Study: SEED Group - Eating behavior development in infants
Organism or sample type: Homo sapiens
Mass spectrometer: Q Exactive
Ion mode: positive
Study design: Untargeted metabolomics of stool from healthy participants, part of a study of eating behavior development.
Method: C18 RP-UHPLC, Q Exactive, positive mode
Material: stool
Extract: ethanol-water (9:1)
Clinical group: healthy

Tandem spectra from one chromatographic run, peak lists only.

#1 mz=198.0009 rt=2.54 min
Very strong	174.9849
Strong	198.0008
Medium	56.9653; 125.0025; 151.1230; 156.9744; 175.0266
Weak	84.9598; 179.9903

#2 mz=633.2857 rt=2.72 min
Very strong	249.1172
Strong	89.0598
Medium	133.0857; 174.1484; 227.1038; 481.2605; 519.2056
Weak	105.0700; 175.1443; 255.0525; 464.0637

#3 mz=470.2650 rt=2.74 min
Very strong	241.1284
Medium	219.1154; 242.1282; 249.1169
Weak	144.0707; 166.0838

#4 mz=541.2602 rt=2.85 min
Very strong	541.2623
Weak	163.0276; 189.0436; 193.0647; 207.0560; 233.0694; 251.0800; 271.1303; 277.0954; 482.2664; 483.2679; 485.3034

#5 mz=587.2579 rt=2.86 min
Very strong	541.2529
Strong	207.0540; 233.0696; 251.0800; 277.0954
Medium	163.0278; 189.0434; 259.0853; 303.1106; 321.1216; 347.1380; 365.1490; 497.2273; 542.2569

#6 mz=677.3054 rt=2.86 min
Very strong	541.2528
Strong	207.0539; 233.0695; 251.0799; 277.0952
Medium	163.0276; 189.0428; 303.1106; 321.1211; 347.1386; 497.2263; 542.2572
Weak	365.1485; 391.1649

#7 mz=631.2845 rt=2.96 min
Very strong	207.0540; 233.0695; 277.0952; 585.2795
Strong	163.0277; 189.0433; 251.0800; 321.1217
Medium	259.0853; 303.1104; 347.1375; 365.1483; 541.2529; 586.2824

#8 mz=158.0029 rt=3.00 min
Very strong	125.0025
Strong	97.0076; 106.9919
Medium	78.9971

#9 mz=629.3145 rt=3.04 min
Very strong	629.3157
Weak	163.0273; 207.0540; 233.0706; 251.0785; 277.0956; 485.3020; 570.3146; 571.3224

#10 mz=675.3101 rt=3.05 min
Very strong	207.0540; 233.0696; 277.0954; 629.3058
Strong	163.0278; 189.0435; 251.0801; 321.1219
Medium	259.0854; 303.1111; 347.1367; 365.1478; 409.1743; 630.3090

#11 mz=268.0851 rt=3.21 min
Very strong	245.0695
Strong	227.0591; 263.0798
Medium	171.0328; 209.0484
Weak	189.0433; 246.0729

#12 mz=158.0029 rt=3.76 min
Very strong	125.0025
Strong	97.0076; 106.9919
Medium	78.9971

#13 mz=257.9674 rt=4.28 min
Very strong	234.9516
Medium	83.0492; 105.0699; 137.0961; 252.9625; 257.9674

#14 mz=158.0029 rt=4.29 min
Very strong	125.0024
Strong	97.0076; 106.9919
Medium	78.9971

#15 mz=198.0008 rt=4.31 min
Very strong	174.9849
Strong	125.0025; 198.0008
Medium	97.0075; 106.9919; 156.9744; 158.0028; 176.0131
Weak	83.0493; 137.0959; 179.9902

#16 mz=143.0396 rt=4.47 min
Very strong	79.0180
Strong	84.9598; 88.0232; 120.0236
Medium	56.9653; 70.0129; 97.0076; 102.9702

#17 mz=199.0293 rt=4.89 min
Very strong	125.0026
Strong	106.9920; 158.0029; 174.9850; 176.0133
Medium	97.0076; 98.9754; 116.9859; 134.9964

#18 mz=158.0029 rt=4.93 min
Very strong	125.0025
Strong	97.0076; 106.9920
Medium	78.9972

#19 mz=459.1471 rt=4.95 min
Very strong	285.1369
Strong	269.1421; 287.1526; 303.1473; 315.0929; 333.1040; 395.1047
Medium	215.1320; 228.9691; 233.1425; 267.1259; 351.1151; 377.0944; 389.1311

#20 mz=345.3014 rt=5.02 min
Very strong	241.2355
Strong	240.2321
Medium	242.2383

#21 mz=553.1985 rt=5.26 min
Very strong	373.2270
Strong	215.1319; 233.1424; 259.1578; 303.1837; 329.1993; 347.2107; 509.2089; 553.1993
Medium	207.0542; 233.0695; 285.1728; 391.2371; 493.2404

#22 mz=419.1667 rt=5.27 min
Very strong	391.1464
Strong	373.1357
Medium	337.1117; 392.1494; 409.1568; 414.1622
Weak	374.1369

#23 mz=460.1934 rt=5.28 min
Very strong	391.1463
Medium	373.1354; 392.1493; 396.1515; 409.1567; 414.1621

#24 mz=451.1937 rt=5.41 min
Very strong	405.1622
Strong	387.1514
Medium	406.1653; 423.1736; 428.1795
Weak	410.1672; 446.1913

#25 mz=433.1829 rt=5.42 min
Very strong	387.1516; 405.1620
Medium	351.1279; 369.1402; 378.1461; 387.6532; 388.1539; 406.1652; 423.1725
Weak	428.1779

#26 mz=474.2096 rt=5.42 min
Very strong	405.1620
Strong	387.1513
Medium	406.1652; 410.1670; 423.1724; 428.1777
Weak	351.1275

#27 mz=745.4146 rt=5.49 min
Very strong	357.1474; 405.1620
Strong	387.1513
Medium	250.9897; 406.1653; 411.2003; 423.1722; 583.3503; 601.3609
Weak	149.1326; 232.9790; 351.1314; 369.1415

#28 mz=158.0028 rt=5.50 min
Very strong	125.0025
Strong	97.0076; 106.9920
Medium	78.9972

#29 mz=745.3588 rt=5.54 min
Very strong	387.1515; 405.1621
Medium	149.1326; 250.9894; 351.1304; 351.1779; 357.1473; 369.1403; 388.1551; 406.1662; 411.1989; 423.1723; 583.3500; 601.3612

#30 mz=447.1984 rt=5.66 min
Very strong	401.1672; 419.1778
Medium	365.1437; 383.1564; 402.1703; 420.1811; 437.1881
Weak	392.1621; 442.1939
